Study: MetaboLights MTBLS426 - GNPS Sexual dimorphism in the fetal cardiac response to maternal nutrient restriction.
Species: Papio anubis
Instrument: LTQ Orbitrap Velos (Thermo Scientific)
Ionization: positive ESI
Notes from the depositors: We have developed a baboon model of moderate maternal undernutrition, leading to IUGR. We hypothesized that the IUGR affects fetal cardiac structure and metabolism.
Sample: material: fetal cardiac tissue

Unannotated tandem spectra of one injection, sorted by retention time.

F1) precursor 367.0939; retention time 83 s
mass | Height
349.900 | 5
349.146 | 13
340.134 | 28
308.995 | 100
307.155 | 8
290.218 | 4
283.143 | 4
280.306 | 4
173.146 | 4
138.886 | 3

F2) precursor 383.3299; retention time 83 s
mass | Height
365.265 | 100
353.042 | 9
340.936 | 9
337.352 | 10
324.089 | 13
323.011 | 41
247.268 | 52
245.277 | 11
239.303 | 11
175.143 | 22

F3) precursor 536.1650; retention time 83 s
mass | Height
519.191 | 100
518.512 | 11
512.903 | 3
503.171 | 62
419.144 | 4
407.263 | 3
299.147 | 10
297.087 | 5
281.112 | 28
221.196 | 3

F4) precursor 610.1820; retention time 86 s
mass | Height
592.463 | 30
577.314 | 20
575.548 | 16
549.739 | 8
512.491 | 9
503.354 | 8
489.335 | 8
355.236 | 100
313.381 | 8
267.047 | 12

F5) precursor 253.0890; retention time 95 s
mass | Height
235.243 | 100
225.910 | 15
221.270 | 14
217.236 | 18
197.231 | 9
195.236 | 28
176.851 | 9
174.975 | 8
155.198 | 15
151.094 | 10

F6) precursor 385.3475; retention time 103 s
mass | Height
369.257 | 19
367.292 | 100
344.004 | 15
329.284 | 9
327.152 | 7
325.273 | 10
301.254 | 9
241.295 | 13
231.156 | 7
177.865 | 7

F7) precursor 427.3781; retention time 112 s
mass | Height
409.065 | 6
368.149 | 6
315.354 | 9
297.090 | 5
287.275 | 28
269.144 | 100
185.029 | 8
141.118 | 4
128.972 | 21
110.996 | 8

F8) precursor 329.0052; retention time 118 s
mass | Height
311.208 | 22
293.367 | 18
269.082 | 27
255.270 | 35
253.042 | 100
250.955 | 34
229.198 | 13
208.972 | 24
175.016 | 17
109.100 | 12

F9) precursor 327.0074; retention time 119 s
mass | Height
309.275 | 41
283.096 | 14
267.281 | 8
250.967 | 100
236.885 | 8
227.092 | 7
226.034 | 9
215.198 | 7
174.951 | 15
133.104 | 13

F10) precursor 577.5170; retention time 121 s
mass | Height
561.614 | 18
559.027 | 33
547.551 | 16
519.362 | 52
517.195 | 20
488.010 | 19
265.310 | 100
239.233 | 18
135.125 | 18
123.128 | 18

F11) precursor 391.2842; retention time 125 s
mass | Height
373.356 | 4
331.347 | 5
306.868 | 4
279.144 | 100
277.858 | 7
260.892 | 12
167.045 | 24
148.970 | 92
113.138 | 39
71.099 | 12

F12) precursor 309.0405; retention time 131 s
mass | Height
291.210 | 100
289.710 | 5
281.059 | 9
264.937 | 14
235.191 | 7
177.080 | 9
173.105 | 8
169.035 | 15
153.112 | 6
95.057 | 18
